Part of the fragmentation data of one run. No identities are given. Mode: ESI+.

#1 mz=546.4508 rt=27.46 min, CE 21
# mass | abundance
155.074 | 18
156.139 | 100
492.565 | 20

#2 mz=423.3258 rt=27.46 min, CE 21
# mass | abundance
54.995 | 3
62.917 | 3
99.929 | 3
149.023 | 6
272.808 | 3
381.779 | 3
392.288 | 5
423.326 | 100

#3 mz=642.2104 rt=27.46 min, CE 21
# mass | abundance
79.443 | 79
142.534 | 84
170.791 | 94
189.278 | 83
374.814 | 81
477.570 | 100

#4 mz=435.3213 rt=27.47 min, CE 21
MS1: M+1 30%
# mass | abundance
54.072 | 42
189.098 | 40
195.124 | 39
336.905 | 39
390.351 | 41
419.941 | 47
435.323 | 100

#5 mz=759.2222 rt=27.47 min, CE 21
# mass | abundance
184.074 | 14
281.052 | 8
299.062 | 17
341.018 | 7
355.070 | 9
359.029 | 10
360.029 | 8
429.090 | 9
430.089 | 7
759.223 | 100

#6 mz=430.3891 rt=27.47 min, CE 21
# mass | abundance
54.029 | 8
60.081 | 100
98.984 | 16
120.937 | 8
153.920 | 8
158.964 | 96
203.085 | 46
325.928 | 8
360.028 | 9
430.388 | 31

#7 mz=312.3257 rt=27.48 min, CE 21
# mass | abundance
65.921 | 1
207.186 | 1
215.153 | 1
312.326 | 100

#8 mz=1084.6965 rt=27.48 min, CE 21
# mass | abundance
207.194 | 15
381.929 | 15
393.204 | 14
565.235 | 21
733.422 | 23
1084.703 | 100

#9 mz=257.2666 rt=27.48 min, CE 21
# mass | abundance
195.013 | 2
196.005 | 1
257.267 | 100

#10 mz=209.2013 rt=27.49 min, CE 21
# mass | abundance
149.023 | 31
150.027 | 1
167.034 | 5
191.070 | 1
209.201 | 100

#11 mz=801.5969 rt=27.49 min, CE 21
# mass | abundance
203.086 | 100
238.823 | 18
413.267 | 49
515.666 | 16
527.623 | 20
556.969 | 16
623.875 | 19
683.052 | 20
768.532 | 18

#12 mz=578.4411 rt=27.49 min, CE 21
# mass | abundance
91.126 | 94
195.990 | 83
196.894 | 82
236.226 | 98
239.903 | 91
394.088 | 100
538.819 | 96

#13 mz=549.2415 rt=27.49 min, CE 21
# mass | abundance
66.062 | 15
203.085 | 100
244.924 | 16
290.899 | 18
384.381 | 16
413.267 | 69
426.330 | 14
507.925 | 14
524.625 | 14
549.235 | 16

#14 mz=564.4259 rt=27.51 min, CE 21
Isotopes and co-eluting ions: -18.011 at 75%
# mass | abundance
59.958 | 90
91.039 | 86
102.870 | 93
104.971 | 88
229.285 | 100
280.194 | 93
362.280 | 99
364.201 | 97
521.659 | 86

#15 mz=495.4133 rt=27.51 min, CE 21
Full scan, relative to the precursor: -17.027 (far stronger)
# mass | abundance
79.940 | 10
99.131 | 10
102.128 | 100
103.131 | 54
398.032 | 14

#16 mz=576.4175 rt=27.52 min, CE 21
# mass | abundance
88.112 | 100
99.067 | 3
221.115 | 4
363.170 | 3
369.763 | 4
373.984 | 3
576.417 | 30

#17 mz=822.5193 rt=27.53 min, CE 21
# mass | abundance
144.178 | 61
192.867 | 51
285.783 | 52
413.267 | 94
414.270 | 100
565.200 | 58

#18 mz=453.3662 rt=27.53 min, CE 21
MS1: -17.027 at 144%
# mass | abundance
52.054 | 12
60.081 | 100
61.084 | 20
81.079 | 13
138.817 | 12
185.987 | 13
331.350 | 14

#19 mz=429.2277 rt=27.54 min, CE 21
# mass | abundance
136.991 | 41
138.921 | 40
148.040 | 43
157.901 | 44
359.029 | 100
416.484 | 46

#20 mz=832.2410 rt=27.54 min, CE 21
# mass | abundance
221.085 | 10
281.051 | 7
299.062 | 17
355.070 | 47
359.030 | 5
413.268 | 10
415.037 | 7
429.089 | 8
441.298 | 7
832.240 | 100

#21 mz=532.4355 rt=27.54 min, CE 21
# mass | abundance
142.123 | 100
142.160 | 9
165.081 | 8
177.964 | 9
198.009 | 8
212.998 | 9
295.887 | 9
413.266 | 36

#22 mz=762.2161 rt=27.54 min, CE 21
# mass | abundance
101.020 | 17
102.940 | 16
124.858 | 14
160.170 | 15
184.073 | 100
301.059 | 17
308.943 | 16
463.767 | 17
577.518 | 54
762.220 | 74

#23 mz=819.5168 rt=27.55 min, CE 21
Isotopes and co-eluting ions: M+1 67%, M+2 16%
# mass | abundance
123.983 | 12
179.879 | 13
223.782 | 11
429.239 | 100
556.083 | 13
605.606 | 11

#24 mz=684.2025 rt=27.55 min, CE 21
# mass | abundance
73.047 | 5
80.948 | 5
221.085 | 8
239.095 | 7
299.061 | 5
341.018 | 9
355.070 | 28
359.028 | 27
429.088 | 34
684.203 | 100

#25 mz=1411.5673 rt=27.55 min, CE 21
# mass | abundance
200.832 | 19
203.085 | 100
250.970 | 20
447.954 | 30
694.018 | 25

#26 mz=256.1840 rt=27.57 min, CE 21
# mass | abundance
88.076 | 1
194.009 | 7
256.184 | 100

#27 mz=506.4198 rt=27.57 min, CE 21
# mass | abundance
82.974 | 44
89.020 | 37
89.863 | 41
102.128 | 87
116.107 | 100
268.325 | 46
344.689 | 46
407.470 | 39
484.129 | 43

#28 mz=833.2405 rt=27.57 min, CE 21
# mass | abundance
158.964 | 11
221.084 | 8
299.061 | 12
300.061 | 8
355.070 | 42
356.071 | 33
360.031 | 9
415.033 | 8
566.732 | 7
833.242 | 100

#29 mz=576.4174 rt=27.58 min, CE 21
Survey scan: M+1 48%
# mass | abundance
88.112 | 100
89.116 | 17
97.092 | 4
107.967 | 6
134.067 | 5

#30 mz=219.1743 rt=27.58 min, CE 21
# mass | abundance
71.082 | 2
134.979 | 2
219.174 | 100

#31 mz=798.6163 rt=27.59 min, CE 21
# mass | abundance
84.899 | 78
88.041 | 81
94.950 | 95
468.222 | 100
558.939 | 84

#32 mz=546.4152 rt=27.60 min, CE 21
# mass | abundance
71.947 | 47
80.948 | 55
123.041 | 48
156.138 | 100
158.964 | 59
193.197 | 44
238.920 | 47
303.324 | 48
374.909 | 43
528.478 | 66

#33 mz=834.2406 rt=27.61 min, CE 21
# mass | abundance
239.095 | 10
254.777 | 9
291.719 | 9
299.061 | 11
355.070 | 24
356.072 | 15
357.069 | 14
616.550 | 8
747.494 | 23
834.238 | 100

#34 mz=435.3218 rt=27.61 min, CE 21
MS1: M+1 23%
# mass | abundance
53.243 | 77
58.457 | 85
60.540 | 73
61.644 | 91
78.709 | 79
155.111 | 87
171.312 | 83
172.670 | 80
239.148 | 87
366.237 | 100

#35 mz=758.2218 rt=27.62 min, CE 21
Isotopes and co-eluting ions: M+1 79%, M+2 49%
# mass | abundance
149.045 | 9
184.073 | 9
281.051 | 19
299.062 | 29
355.070 | 14
359.029 | 16
415.036 | 14
429.088 | 13
503.108 | 11
758.221 | 100

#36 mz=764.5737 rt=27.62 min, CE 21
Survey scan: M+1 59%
# mass | abundance
84.895 | 6
102.128 | 100
158.964 | 8
166.899 | 7
276.917 | 6
764.572 | 26

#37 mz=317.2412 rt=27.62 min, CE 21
# mass | abundance
53.992 | 20
73.921 | 21
80.905 | 21
102.128 | 100
120.068 | 20
200.222 | 22
299.161 | 36

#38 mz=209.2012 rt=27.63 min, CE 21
# mass | abundance
149.023 | 8
167.034 | 1
209.201 | 100

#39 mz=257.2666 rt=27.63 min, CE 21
# mass | abundance
83.962 | 1
87.868 | 1
136.095 | 1
195.012 | 3
257.267 | 100

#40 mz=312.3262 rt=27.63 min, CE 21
# mass | abundance
139.090 | 1
148.138 | 1
207.185 | 2
277.077 | 1
312.326 | 100

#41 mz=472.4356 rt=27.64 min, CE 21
# mass | abundance
55.052 | 29
76.013 | 31
80.948 | 31
91.008 | 29
102.128 | 100
140.873 | 28
230.020 | 30
437.505 | 31

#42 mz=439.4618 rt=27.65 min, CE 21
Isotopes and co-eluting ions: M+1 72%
# mass | abundance
69.018 | 100
132.172 | 81
170.045 | 88
390.763 | 98
395.834 | 83

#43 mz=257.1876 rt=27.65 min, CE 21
# mass | abundance
129.137 | 2
195.012 | 5
196.005 | 2
211.829 | 2
257.188 | 100

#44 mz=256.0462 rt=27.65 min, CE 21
# mass | abundance
88.076 | 9
194.009 | 61
256.046 | 100

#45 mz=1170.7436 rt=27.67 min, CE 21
# mass | abundance
237.112 | 65
293.174 | 63
576.285 | 8
612.271 | 8
819.474 | 9
875.531 | 16
929.468 | 9
985.540 | 11
1153.709 | 16
1170.744 | 100

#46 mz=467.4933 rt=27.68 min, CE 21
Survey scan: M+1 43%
# mass | abundance
62.088 | 31
102.128 | 100
118.157 | 26
150.868 | 26
212.151 | 27
452.142 | 31

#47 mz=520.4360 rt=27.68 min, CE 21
# mass | abundance
92.937 | 24
102.128 | 100
230.076 | 25
284.874 | 25
294.948 | 27
342.844 | 25
453.658 | 29
520.439 | 26

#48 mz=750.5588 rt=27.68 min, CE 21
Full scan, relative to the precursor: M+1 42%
# mass | abundance
88.112 | 100
115.917 | 11
175.172 | 9
196.893 | 8
200.240 | 8
289.260 | 8
558.533 | 9
574.942 | 8
622.310 | 9
750.558 | 58

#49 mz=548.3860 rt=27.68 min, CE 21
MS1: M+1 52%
# mass | abundance
90.121 | 62
202.215 | 54
229.968 | 61
405.659 | 61
423.203 | 59
434.257 | 59
437.112 | 80
493.174 | 100
521.716 | 61

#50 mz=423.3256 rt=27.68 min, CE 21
# mass | abundance
79.020 | 3
83.910 | 4
112.070 | 3
141.061 | 4
168.192 | 3
176.228 | 4
193.766 | 3
221.138 | 4
336.105 | 3
423.325 | 100

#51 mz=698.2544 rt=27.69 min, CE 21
# mass | abundance
221.085 | 30
225.042 | 28
239.095 | 39
269.846 | 17
295.104 | 37
307.278 | 18
369.122 | 28
698.255 | 100

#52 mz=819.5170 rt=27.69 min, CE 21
# mass | abundance
158.963 | 99
208.942 | 91
330.332 | 88
466.980 | 100

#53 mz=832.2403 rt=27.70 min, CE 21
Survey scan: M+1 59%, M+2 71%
# mass | abundance
149.045 | 9
221.085 | 15
239.095 | 11
281.051 | 12
299.062 | 25
355.070 | 75
413.267 | 13
415.038 | 10
441.298 | 13
832.240 | 100

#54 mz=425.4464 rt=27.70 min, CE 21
# mass | abundance
68.063 | 9
86.098 | 10
110.903 | 11
139.966 | 10
158.964 | 100
177.859 | 10
195.212 | 9
288.922 | 17
366.373 | 16
369.278 | 20

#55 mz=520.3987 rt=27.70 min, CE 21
# mass | abundance
76.950 | 13
83.011 | 15
93.068 | 14
102.128 | 100
119.039 | 12
126.162 | 12
158.964 | 17
185.232 | 12
188.086 | 13
262.785 | 14

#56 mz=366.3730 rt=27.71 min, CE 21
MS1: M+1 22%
# mass | abundance
284.295 | 9
366.373 | 100

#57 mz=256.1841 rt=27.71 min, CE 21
# mass | abundance
88.076 | 1
194.009 | 8
203.086 | 2
256.184 | 100

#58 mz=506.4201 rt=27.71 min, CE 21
# mass | abundance
88.112 | 100
102.128 | 57
165.883 | 26
352.881 | 28
366.070 | 29
473.667 | 28

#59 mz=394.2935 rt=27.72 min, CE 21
# mass | abundance
136.034 | 54
137.975 | 46
149.024 | 63
150.027 | 84
151.028 | 52
192.143 | 52
197.047 | 40
314.135 | 39
394.299 | 100

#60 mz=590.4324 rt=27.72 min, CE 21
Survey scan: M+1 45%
# mass | abundance
64.977 | 13
67.888 | 13
102.128 | 100
132.970 | 11
154.080 | 13
194.923 | 11
241.015 | 11
245.971 | 11
555.229 | 10
590.429 | 24

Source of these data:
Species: Homo sapiens; human cytomegalovirus
MS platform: Thermo Orbitrap Exploris 240
Treatment: HCMV infection with vehicle (water)
Method: positive mode, reversed phase C18
Time: 72 hours post infection
Material: cultured primary fibroblast cells
Strain: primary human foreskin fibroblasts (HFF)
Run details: dna synthesis inhibtor: H20 Time
Title: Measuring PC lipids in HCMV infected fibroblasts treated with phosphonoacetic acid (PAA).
